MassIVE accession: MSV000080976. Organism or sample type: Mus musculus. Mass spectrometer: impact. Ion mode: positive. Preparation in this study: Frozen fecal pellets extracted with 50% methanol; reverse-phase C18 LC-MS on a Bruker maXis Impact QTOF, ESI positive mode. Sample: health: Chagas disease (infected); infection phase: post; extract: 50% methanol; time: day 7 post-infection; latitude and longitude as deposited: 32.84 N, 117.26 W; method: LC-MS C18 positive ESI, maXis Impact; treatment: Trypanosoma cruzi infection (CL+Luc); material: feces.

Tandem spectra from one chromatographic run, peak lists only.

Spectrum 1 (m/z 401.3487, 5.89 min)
m/z	133.105	135.120	147.120	149.136	161.137	175.153	201.167	215.183	365.324	383.334
I	54	75	54	53	63	42	44	44	40	100

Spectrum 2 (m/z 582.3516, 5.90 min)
m/z	146.064	147.066	159.122	174.059	175.062	192.069	193.074	355.266	356.269	481.329
I	100	11	4	49	8	73	7	7	4	4

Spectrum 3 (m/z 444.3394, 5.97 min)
m/z	85.034	121.105	135.121	144.105	151.079	191.110	205.200	287.226	325.240	444.334
I	81	15	17	17	44	31	13	40	20	100

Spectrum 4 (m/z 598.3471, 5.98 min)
m/z	146.064	147.067	162.059	190.053	191.056	208.064	337.256	355.266	356.269	462.268
I	100	10	44	59	7	60	7	75	23	12

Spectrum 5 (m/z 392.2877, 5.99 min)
m/z	85.033	91.059	119.090	126.026	133.070	133.104	145.106	147.083	147.122	333.209
I	100	10	12	14	11	14	11	11	11	29

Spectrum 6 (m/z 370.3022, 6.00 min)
m/z	85.033	121.104	133.104	144.106	147.120	159.120	191.181	268.264	311.224	355.265
I	100	21	11	23	14	12	11	11	20	28

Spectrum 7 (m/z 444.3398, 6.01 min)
m/z	85.033	121.105	151.079	159.123	161.136	189.168	191.110	199.153	255.214	425.343
I	85	23	96	26	22	22	100	25	25	66

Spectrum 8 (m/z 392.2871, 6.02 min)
m/z	85.034	95.091	105.074	119.090	133.070	133.104	144.107	183.070	333.209	392.283
I	100	8	8	11	7	10	14	9	22	26

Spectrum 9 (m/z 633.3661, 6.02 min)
m/z	85.034	122.032	130.090	131.089	144.106	164.041	411.256	456.314	563.379	633.358
I	10	4	9	3	7	4	5	3	6	100

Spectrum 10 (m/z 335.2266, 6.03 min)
m/z	81.074	93.076	95.091	123.085	133.108	135.122	151.080	152.082	159.121	191.109
I	3	4	4	5	4	5	100	13	3	12

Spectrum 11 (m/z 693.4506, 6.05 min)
m/z	131.074	132.077	621.421	622.420	623.429	693.441
I	2	1	12	4	1	100

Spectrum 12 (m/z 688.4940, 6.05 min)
m/z	103.080	117.095	131.074	132.078	175.137	189.116	247.157	305.198	621.421	688.492
I	13	11	100	7	9	15	7	4	11	5

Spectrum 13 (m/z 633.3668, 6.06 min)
m/z	85.033	105.076	130.090	131.076	144.105	175.138	411.256	563.378	564.377	633.357
I	15	6	12	6	9	6	12	13	5	100

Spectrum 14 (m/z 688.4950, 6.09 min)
m/z	103.080	117.095	131.074	132.078	175.136	189.116	247.155	621.420
I	16	11	100	8	8	11	6	13

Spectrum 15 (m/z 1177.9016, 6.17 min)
m/z	339.271	357.281	358.284	359.287	375.292	376.295	785.593	786.597
I	5	100	25	3	18	5	13	7

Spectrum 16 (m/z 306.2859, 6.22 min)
m/z	95.090	98.064	105.076	112.080	145.105	147.121	149.017	208.171	222.187	306.282
I	5	11	3	4	2	2	3	4	3	100

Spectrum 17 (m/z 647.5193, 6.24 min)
m/z	95.090	109.105	135.121	243.212	261.224	262.228	279.235	280.239	297.245	298.250
I	6	5	5	8	25	5	100	21	37	7

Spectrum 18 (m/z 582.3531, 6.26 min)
m/z	146.064	147.068	174.059	175.061	192.069	193.073	227.146	245.157	355.266	356.270
I	100	9	68	8	89	10	3	5	65	19

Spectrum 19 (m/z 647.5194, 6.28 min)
m/z	95.090	109.105	123.121	135.120	243.214	261.225	279.234	280.238	297.245	298.248
I	5	6	6	5	7	21	100	21	30	9

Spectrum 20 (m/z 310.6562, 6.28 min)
m/z	123.048	186.026	202.019	220.031	222.048	238.041	240.057	248.027	266.037	284.047
I	81	14	13	20	16	41	12	64	100	13

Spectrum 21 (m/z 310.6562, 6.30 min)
m/z	123.049	204.037	220.033	222.047	230.017	238.042	240.059	248.028	266.038	267.041
I	51	21	35	27	27	69	28	65	100	24

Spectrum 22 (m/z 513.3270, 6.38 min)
m/z	119.091	131.074	133.106	165.094	413.231	493.296	494.297	510.292	511.305	513.320
I	1	1	1	1	3	7	3	1	28	100

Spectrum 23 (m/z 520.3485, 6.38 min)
m/z	125.004	133.104	165.094	184.077	185.079	483.304	517.352	518.353
I	7	3	5	100	10	6	12	9

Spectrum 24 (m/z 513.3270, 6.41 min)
m/z	93.075	95.091	131.089	161.139	493.294	494.293	495.341	496.323	511.304	513.320
I	1	1	1	1	5	1	1	1	19	100

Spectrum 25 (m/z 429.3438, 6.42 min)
m/z	133.104	135.121	145.104	147.120	159.122	173.137	213.166	255.215	411.327	412.331
I	29	25	21	22	20	30	24	27	100	47

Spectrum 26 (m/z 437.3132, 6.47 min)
m/z	107.088	121.105	145.104	147.121	149.136	159.120	165.095	205.125	217.124	231.140
I	18	24	20	56	24	25	100	21	27	24

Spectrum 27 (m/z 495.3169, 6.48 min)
m/z	165.095	179.072	188.147	222.133	327.195	335.214	411.253	412.257	477.301	495.310
I	6	3	5	13	5	8	8	4	3	100

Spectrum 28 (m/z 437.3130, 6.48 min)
m/z	105.073	107.090	121.105	145.106	147.121	149.137	165.095	201.166	205.125	231.142
I	13	17	17	18	36	16	100	14	18	14

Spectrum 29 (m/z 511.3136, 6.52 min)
m/z	81.075	109.106	131.073	133.105	135.123	165.095	369.206	493.292	494.298	509.289
I	17	14	26	23	16	29	25	57	23	100

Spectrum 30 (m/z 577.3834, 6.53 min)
m/z	97.069	109.069	141.022	159.032	257.193	271.208	365.325	383.333	384.336	401.345
I	16	16	49	12	31	15	18	100	32	31

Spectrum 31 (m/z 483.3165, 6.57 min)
m/z	131.074	149.103	308.298	309.299	411.326	446.287	446.786	481.293
I	8	3	100	33	3	10	5	13

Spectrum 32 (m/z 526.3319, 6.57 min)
m/z	103.079	117.099	131.074	165.094	201.099	403.230	490.315	490.815	491.325	526.324
I	6	4	22	12	5	4	29	21	6	100

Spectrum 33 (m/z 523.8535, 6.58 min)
m/z	117.096	131.074	133.091	165.095	184.077	201.101	259.139	490.314	490.815	521.292
I	32	99	36	50	43	38	40	100	55	33

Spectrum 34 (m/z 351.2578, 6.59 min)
m/z	109.106	121.035	123.048	138.060	159.120	179.038	349.237	351.253
I	1	2	1	1	1	2	14	100

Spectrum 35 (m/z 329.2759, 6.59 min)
m/z	81.075	93.075	95.090	107.090	109.105	121.105	123.121	135.121	261.225	279.234
I	76	44	100	37	65	49	40	54	44	45

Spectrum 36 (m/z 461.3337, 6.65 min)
m/z	132.105	135.122	147.122	149.099	151.080	152.082	161.134	177.095	189.131	191.110
I	9	9	8	11	100	12	8	9	10	29

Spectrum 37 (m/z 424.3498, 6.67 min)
m/z	85.033	105.074	109.107	122.031	133.105	144.105	151.080	335.192	353.203	424.344
I	85	9	9	10	11	12	8	16	13	100

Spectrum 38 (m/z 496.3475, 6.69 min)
m/z	86.101	104.111	165.094	184.077	185.079	333.244	462.265	478.331	493.295	494.304
I	6	25	7	100	9	8	8	8	16	13

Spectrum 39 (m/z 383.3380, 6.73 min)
m/z	95.090	107.089	133.105	145.105	147.121	157.105	159.120	161.138	173.137	365.324
I	37	38	48	88	68	100	85	39	52	47

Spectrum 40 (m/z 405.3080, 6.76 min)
m/z	145.105	147.122	201.167	213.168	215.182	309.262	310.265	337.255	355.266	369.279
I	39	20	26	21	26	100	25	32	42	34

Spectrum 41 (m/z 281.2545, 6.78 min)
m/z	81.075	93.074	95.090	105.074	109.105	119.089	121.106	133.104	135.122	147.121
I	91	56	100	39	74	44	51	61	37	43

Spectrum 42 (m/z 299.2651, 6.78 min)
m/z	81.075	93.074	95.090	97.106	107.090	109.106	121.106	133.105	135.121	147.121
I	73	55	100	60	54	79	77	72	66	55

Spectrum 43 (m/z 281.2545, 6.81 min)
m/z	81.075	83.091	93.075	95.090	97.106	105.074	109.106	119.090	133.105	135.121
I	62	48	51	100	45	36	62	36	47	39

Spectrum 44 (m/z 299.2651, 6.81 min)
m/z	81.075	83.091	93.075	95.090	107.090	109.106	121.106	133.106	135.121	147.121
I	60	45	36	100	45	53	47	38	39	37

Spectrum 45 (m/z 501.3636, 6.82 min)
m/z	93.073	131.075	337.275	338.281	350.245	443.259	498.329	498.359	499.377	501.357
I	1	4	2	1	1	1	1	1	11	100

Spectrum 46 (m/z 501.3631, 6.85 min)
m/z	117.096	131.074	135.120	337.270	403.225	443.260	445.275	498.368	499.376	501.358
I	2	5	2	2	1	2	2	2	23	100

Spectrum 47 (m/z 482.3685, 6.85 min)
m/z	86.102	104.112	125.004	165.095	181.030	184.077	205.125	240.103	480.347	482.361
I	24	82	39	75	19	100	16	19	69	32

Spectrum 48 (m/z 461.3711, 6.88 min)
m/z	109.105	119.089	135.121	151.078	165.059	165.095	177.094	191.111	205.126	292.301
I	21	15	22	31	15	100	20	27	29	15

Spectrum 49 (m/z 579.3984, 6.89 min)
m/z	141.022	187.151	241.198	255.214	259.209	367.339	368.342	385.349	386.353	577.360
I	47	12	24	20	16	100	37	54	18	12

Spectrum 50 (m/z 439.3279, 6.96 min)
m/z	81.076	109.107	119.091	135.122	151.079	159.123	165.095	166.097	205.124	231.146
I	14	16	14	13	17	11	100	17	22	12

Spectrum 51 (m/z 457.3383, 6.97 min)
m/z	95.089	109.105	121.106	135.120	137.101	151.080	165.096	191.112	205.126	454.307
I	11	11	10	14	10	25	100	11	22	13

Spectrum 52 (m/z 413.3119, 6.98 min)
m/z	109.106	119.091	123.051	135.121	137.064	153.130	163.081	177.095	178.100	191.111
I	12	10	9	14	100	12	20	60	9	22

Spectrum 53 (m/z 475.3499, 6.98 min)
m/z	109.106	135.122	149.100	165.095	166.098	177.096	191.110	203.110	205.126	231.142
I	14	14	13	100	12	10	10	13	26	13

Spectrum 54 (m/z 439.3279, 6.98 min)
m/z	93.073	107.090	109.106	147.121	149.100	159.120	165.096	189.128	197.085	205.126
I	17	16	23	17	16	16	100	16	35	28

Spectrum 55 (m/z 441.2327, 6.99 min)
m/z	107.090	123.121	135.122	149.101	165.095	203.111	205.127	217.129	231.139	441.227
I	5	5	4	5	43	4	7	4	5	100

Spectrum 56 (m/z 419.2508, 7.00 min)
m/z	95.089	123.121	154.066	189.095	197.085	198.090	219.103	231.104	235.099	237.115
I	8	10	9	8	100	10	8	12	13	11

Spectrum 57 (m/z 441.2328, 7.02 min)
m/z	95.089	150.095	151.079	165.095	166.100	177.097	191.109	205.128	231.140	441.229
I	14	12	17	100	19	12	14	16	15	90

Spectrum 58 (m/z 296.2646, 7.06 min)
m/z	93.074	95.091	107.088	110.065	121.105	147.122	161.136	250.257	278.251	279.258
I	11	13	5	26	10	7	5	16	100	13

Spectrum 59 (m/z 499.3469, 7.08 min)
m/z	117.097	131.075	433.262	451.274	460.302	460.805	496.316	496.816	497.326	499.342
I	4	6	6	16	7	6	29	17	100	89

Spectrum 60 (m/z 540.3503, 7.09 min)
m/z	87.048	103.044	117.094	132.107	175.137	233.179	361.187	504.330	505.330	511.334
I	63	96	100	63	76	59	63	96	53	51

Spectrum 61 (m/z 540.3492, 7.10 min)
m/z	86.101	87.048	103.044	117.095	175.137	361.185	419.229	504.333	504.832	511.339
I	29	63	75	100	61	43	27	54	28	57

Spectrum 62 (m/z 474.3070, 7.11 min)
m/z	131.074	135.122	165.096	201.100	205.126	230.121	438.290	438.792	439.291	474.302
I	7	5	27	5	5	7	30	18	9	100

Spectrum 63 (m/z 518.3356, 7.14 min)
m/z	87.050	103.043	117.096	376.207	489.324	491.288	515.368	516.325	516.380	518.328
I	2	2	3	2	3	3	4	2	2	100

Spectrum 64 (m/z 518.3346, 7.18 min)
m/z	87.049	99.086	103.043	117.096	421.309	422.314	489.827	515.373	516.371	518.327
I	3	4	3	3	4	3	3	7	8	100

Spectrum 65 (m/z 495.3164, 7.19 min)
m/z	86.101	87.046	116.075	117.096	119.090	155.014	157.125	467.310	493.295	495.310
I	1	1	3	1	1	4	1	1	2	100

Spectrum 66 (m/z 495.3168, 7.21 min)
m/z	95.090	98.988	116.076	117.096	121.107	155.014	165.095	467.306	493.297	495.310
I	1	1	1	1	1	5	1	1	2	100

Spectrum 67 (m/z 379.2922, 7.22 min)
m/z	74.064	95.090	109.106	120.070	123.048	163.078	333.286	361.276	362.278
I	5	5	5	13	100	5	13	13	5

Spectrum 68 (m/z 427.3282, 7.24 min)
m/z	109.105	123.086	123.121	135.085	135.120	147.122	151.080	152.083	161.137	191.110
I	3	5	3	3	7	3	100	12	3	16

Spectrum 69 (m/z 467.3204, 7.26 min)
m/z	151.078	194.133	317.248	318.251	319.252	465.300	467.314
I	4	4	50	10	2	4	100

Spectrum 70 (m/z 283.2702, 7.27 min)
m/z	81.075	83.090	93.075	95.090	97.069	97.105	107.090	121.106	135.121	149.136
I	46	71	70	80	57	55	71	90	100	76

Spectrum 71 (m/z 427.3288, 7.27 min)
m/z	109.106	123.085	135.121	151.079	152.083	165.094	177.094	191.110	205.125	339.222
I	4	3	5	100	10	6	6	21	10	3

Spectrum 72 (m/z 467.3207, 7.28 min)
m/z	151.081	193.120	194.130	261.187	317.247	318.251	465.300
I	4	5	7	3	100	18	17

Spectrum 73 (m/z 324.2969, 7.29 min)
m/z	67.060	79.059	81.075	93.075	95.090	107.090	109.105	133.105	306.282	307.268
I	25	26	88	30	100	24	55	26	88	32

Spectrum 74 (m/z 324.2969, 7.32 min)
m/z	67.060	79.060	81.075	93.075	95.090	107.090	109.106	133.106	306.282	307.269
I	28	24	94	30	100	25	58	23	78	28

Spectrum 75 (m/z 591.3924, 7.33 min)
m/z	117.094	151.079	152.083	175.080	175.137	177.094	191.110	217.088	480.362	555.366
I	21	100	13	20	19	12	32	12	14	13

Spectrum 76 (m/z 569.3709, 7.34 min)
m/z	87.048	103.044	117.095	157.128	165.095	175.137	233.179	533.351	535.311	540.363
I	46	48	89	34	100	78	35	52	29	41

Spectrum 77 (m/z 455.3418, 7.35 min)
m/z	115.042	135.121	147.121	149.135	151.079	159.123	165.095	205.124	363.285	455.336
I	11	2	3	2	2	3	6	2	2	100

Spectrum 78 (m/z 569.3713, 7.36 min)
m/z	87.048	103.044	117.095	157.127	165.096	175.137	303.148	313.206	540.359	540.865
I	45	55	100	72	61	66	47	49	77	75

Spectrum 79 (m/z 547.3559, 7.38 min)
m/z	87.050	103.044	104.113	117.097	157.127	184.077	375.203	511.335	518.346	547.348
I	2	3	2	4	2	5	2	2	3	100

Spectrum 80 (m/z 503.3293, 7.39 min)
m/z	122.032	130.053	147.122	467.311	467.816	468.320	468.823	500.376	501.355	503.325
I	5	5	4	47	19	13	5	7	25	100

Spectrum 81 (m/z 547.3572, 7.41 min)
m/z	99.086	103.044	104.112	117.096	175.137	184.078	331.215	375.205	491.284	518.354
I	14	21	14	32	26	100	15	29	28	24

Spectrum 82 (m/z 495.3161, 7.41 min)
m/z	103.081	131.076	155.014	165.096	327.183	403.231	492.286	492.338	493.297	495.311
I	4	6	4	2	3	2	2	2	12	100

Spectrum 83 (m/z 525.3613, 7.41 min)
m/z	87.048	104.112	117.094	131.074	157.129	184.078	341.308	354.306	496.832	506.360
I	19	27	25	15	14	100	39	13	18	12

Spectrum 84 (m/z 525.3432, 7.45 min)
m/z	104.113	117.094	121.107	184.077	341.307	353.307	383.186	447.260	496.337	496.835
I	26	13	9	100	28	9	15	16	21	40

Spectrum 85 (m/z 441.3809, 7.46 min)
m/z	121.105	135.122	147.121	149.137	161.135	163.152	203.183	215.183	229.198	423.365
I	67	66	68	77	80	100	100	61	71	62

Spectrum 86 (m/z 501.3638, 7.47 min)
m/z	87.048	99.087	154.092	157.126	199.153	467.314	499.279	499.341	499.378	501.358
I	4	2	2	3	2	3	3	10	10	100

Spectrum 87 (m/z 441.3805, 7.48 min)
m/z	95.090	109.105	121.105	135.121	147.120	149.136	161.136	163.152	175.152	203.183
I	97	64	65	85	65	76	95	86	82	100

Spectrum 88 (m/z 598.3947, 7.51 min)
m/z	108.093	117.096	123.049	131.075	175.138	403.358	404.362	462.272	562.374	562.873
I	29	100	78	39	66	65	41	40	83	71

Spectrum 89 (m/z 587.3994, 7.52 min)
m/z	117.094	131.074	175.138	177.131	253.219	261.225	279.235	280.235	297.243	584.357
I	17	29	13	14	17	26	100	17	18	17

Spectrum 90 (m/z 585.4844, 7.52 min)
m/z	109.105	117.094	131.075	135.121	261.223	279.235	297.245	547.350	583.358	583.859
I	16	16	23	16	27	100	27	24	96	54

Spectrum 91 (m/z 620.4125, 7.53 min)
m/z	103.044	108.091	117.096	131.073	175.135	233.176	540.007	558.019	584.382	591.395
I	35	38	77	35	90	35	100	40	33	36

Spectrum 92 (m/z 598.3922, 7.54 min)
m/z	87.049	99.086	108.091	117.095	123.049	175.136	233.177	403.358	562.371	595.292
I	54	46	50	100	45	67	36	38	46	40

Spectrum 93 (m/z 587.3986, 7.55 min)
m/z	103.044	117.095	165.096	175.136	279.234	361.186	419.227	477.271	535.303	584.363
I	50	76	37	43	100	51	50	75	39	42

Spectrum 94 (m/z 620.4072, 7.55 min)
m/z	103.042	117.095	165.095	175.137	405.208	455.990	477.993	540.006	558.016	591.390
I	32	100	57	45	28	25	33	96	32	32

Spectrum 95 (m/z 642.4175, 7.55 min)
m/z	87.048	117.096	165.097	175.138	313.208	465.367	469.362	613.408	613.903	614.410
I	31	100	31	52	27	35	68	40	32	27

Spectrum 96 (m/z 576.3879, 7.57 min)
m/z	87.049	99.083	103.046	108.091	117.095	157.126	175.137	540.359	547.366	547.869
I	59	28	28	32	100	43	69	30	46	31

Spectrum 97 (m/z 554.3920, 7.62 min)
m/z	87.050	99.086	108.090	117.096	131.073	157.127	175.136	518.849	525.350	525.852
I	39	47	58	100	32	69	38	29	47	31

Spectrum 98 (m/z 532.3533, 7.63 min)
m/z	87.049	117.096	131.075	161.135	496.334	496.831	497.340	497.847	529.353
I	13	8	17	8	100	37	16	10	14

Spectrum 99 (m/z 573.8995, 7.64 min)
m/z	133.105	217.197	313.201	317.174	375.204	433.240	547.365	547.868	570.381	571.406
I	39	51	48	54	86	71	98	63	48	100

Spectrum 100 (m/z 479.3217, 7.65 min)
m/z	147.123	165.096	166.097	187.041	327.197	341.304	395.258	396.264	461.310	479.316
I	1	4	1	2	5	1	11	6	1	100

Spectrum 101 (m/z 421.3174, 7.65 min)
m/z	119.090	145.105	147.121	159.121	165.095	166.098	177.093	189.169	201.168	205.126
I	10	7	9	11	100	13	8	9	8	28

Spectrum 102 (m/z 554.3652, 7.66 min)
m/z	99.085	117.097	131.074	133.093	157.128	331.175	389.222	519.349	525.351	525.852
I	29	33	25	22	44	23	35	27	100	63

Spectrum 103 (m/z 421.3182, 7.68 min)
m/z	119.085	137.099	145.104	147.121	159.119	161.135	165.095	166.099	201.169	205.127
I	8	12	9	9	10	9	100	10	9	14

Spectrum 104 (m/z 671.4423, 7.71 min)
m/z	87.046	117.095	131.073	137.112	157.125	175.135	233.177	635.415	635.916	642.429
I	27	100	37	49	45	74	39	45	32	29

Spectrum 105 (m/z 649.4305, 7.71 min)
m/z	103.080	117.095	131.073	157.125	175.138	233.179	279.232	613.410	613.910	620.414
I	36	100	83	36	72	36	33	81	73	35

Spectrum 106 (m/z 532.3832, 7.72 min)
m/z	108.090	117.096	185.105	495.322	496.320	496.837	530.354
I	66	100	40	41	68	100	66

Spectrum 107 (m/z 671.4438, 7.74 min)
m/z	99.085	103.044	108.090	117.095	175.138	233.177	348.290	349.294	391.196	642.428
I	9	11	12	43	22	10	100	21	10	19

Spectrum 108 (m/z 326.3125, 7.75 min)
m/z	69.076	81.074	83.090	93.075	95.091	97.106	121.105	135.120	308.297	309.282
I	19	25	22	16	38	17	35	28	100	61

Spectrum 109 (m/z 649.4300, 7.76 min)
m/z	87.049	99.084	108.090	117.096	157.127	175.135	347.170	620.415	620.913	647.455
I	56	38	50	100	76	70	42	63	44	38

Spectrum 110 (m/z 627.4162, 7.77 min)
m/z	87.049	99.083	103.043	108.090	117.095	157.125	175.137	233.179	598.392	598.905
I	41	27	35	50	100	43	85	28	36	39

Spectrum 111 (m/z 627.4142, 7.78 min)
m/z	87.049	103.043	108.089	117.096	157.109	157.125	175.137	233.176	477.268	598.399
I	67	42	56	100	35	35	75	33	38	55

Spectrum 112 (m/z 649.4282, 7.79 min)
m/z	87.049	103.044	117.095	157.126	175.137	471.383	472.386	620.411	646.466	647.410
I	36	33	43	25	45	100	28	33	29	33

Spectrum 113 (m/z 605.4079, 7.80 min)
m/z	87.048	108.091	117.095	157.126	165.095	166.098	175.137	375.198	431.392	576.392
I	8	9	11	6	100	8	12	6	13	8

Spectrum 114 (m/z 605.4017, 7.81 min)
m/z	87.049	99.086	103.044	117.095	157.126	165.095	166.098	175.137	431.388	576.388
I	9	6	5	14	5	100	12	9	10	7

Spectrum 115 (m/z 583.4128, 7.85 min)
m/z	87.049	99.084	103.044	108.089	115.081	117.094	157.125	175.139	554.375	554.872
I	46	47	27	36	29	57	29	52	100	40

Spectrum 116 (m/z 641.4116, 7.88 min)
m/z	115.079	117.094	131.075	277.222	579.337	605.387	605.891	606.391	638.888	639.407
I	15	22	89	14	21	100	67	46	14	20

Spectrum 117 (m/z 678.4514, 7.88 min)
m/z	99.087	117.094	131.075	157.127	175.136	642.426	642.929	643.437	675.451	676.448
I	24	33	76	20	36	100	54	31	35	22

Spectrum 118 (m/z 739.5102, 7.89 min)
m/z	86.101	116.074	120.085	233.170	263.142	459.362	460.363	477.369	737.489	737.990
I	60	46	51	27	100	87	37	20	72	57
